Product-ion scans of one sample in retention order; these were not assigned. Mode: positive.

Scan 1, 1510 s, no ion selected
+++ (over 50%) | 600.9000 614.6000 632.7000 643.2000 656.5000 669.0000 706.4000 730.8000 739.8000 759.6000 780.1000 796.5000 822.2000 837.6000

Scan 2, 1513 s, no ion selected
+++ (over 50%) | 625.4000 631.5000 632.7000 650.3000 657.5000 675.9000 678.0000 718.3000 729.6000 731.0000 732.2000 737.5000 761.8000 771.8000

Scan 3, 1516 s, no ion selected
+++ (over 50%) | 616.8000 623.1000 625.4000 642.7000 669.1000 688.8000 699.0000 712.2000 716.2000 718.6000 725.6000 735.1000 752.4000 771.4000

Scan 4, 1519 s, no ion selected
+++ (over 50%) | 614.2000 619.8000 673.2000 674.8000 675.4000 678.4000 691.9000 707.5000 710.7000 713.8000 717.6000 753.2000 788.6000 807.7000

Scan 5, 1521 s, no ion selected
+++ (over 50%) | 617.2000 620.9000 628.6000 629.8000 642.2000 647.5000 650.0000 650.8000 666.2000 717.6000 736.2000 745.5000 777.4000 815.8000

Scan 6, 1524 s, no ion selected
+++ (over 50%) | 672.2000 675.8000 676.8000 701.2000 716.6000 719.0000 745.0000
++ (10 to 50%) | 612.3000 624.0000 629.5000 641.1000 657.7000 663.2000 707.1000

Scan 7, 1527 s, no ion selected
+++ (over 50%) | 642.7000 654.7000 656.7000 659.1000 661.8000 673.3000 675.1000 675.8000 684.2000 687.1000 747.9000 768.5000 812.4000 825.1000

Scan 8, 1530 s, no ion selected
+++ (over 50%) | 617.3000 624.4000 627.6000 675.1000 676.1000 676.8000 698.8000 701.2000 719.0000 747.3000 756.9000 778.9000 820.9000 821.8000

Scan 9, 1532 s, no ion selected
+++ (over 50%) | 617.2000 618.4000 637.2000 642.6000 647.2000 654.6000 674.9000 691.2000 723.6000 732.6000 740.1000 773.1000 777.1000 800.7000

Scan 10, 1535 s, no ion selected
+++ (over 50%) | 610.1000 629.0000 629.7000 641.4000 642.9000 665.8000 674.2000 675.2000 677.8000 714.6000 720.5000 727.7000 730.2000 759.3000

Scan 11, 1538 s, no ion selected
+++ (over 50%) | 615.8000 640.6000 661.2000 669.0000 675.2000 677.7000 698.1000 709.0000 716.5000 739.5000 777.3000 782.7000 838.1000 843.1000

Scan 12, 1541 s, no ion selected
+++ (over 50%) | 631.3000 642.6000 660.5000 666.7000 675.3000 675.9000 685.5000 686.9000 713.8000 715.4000 779.3000 783.6000 805.5000 828.0000

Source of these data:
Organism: Homo sapiens
Study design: Human mammary epithelial stem-like cells were transfected to overexpress G6PD in the cytosol or on the peroxisomal membrane. Lipidomic profiles were compared to test whether peroxisomal membrane G6PD supports ether lipid synthesis.
Sample: method: P241-P369 scan; material: mammary epithelial stem-like cells; strain: hMEC FL2
Title: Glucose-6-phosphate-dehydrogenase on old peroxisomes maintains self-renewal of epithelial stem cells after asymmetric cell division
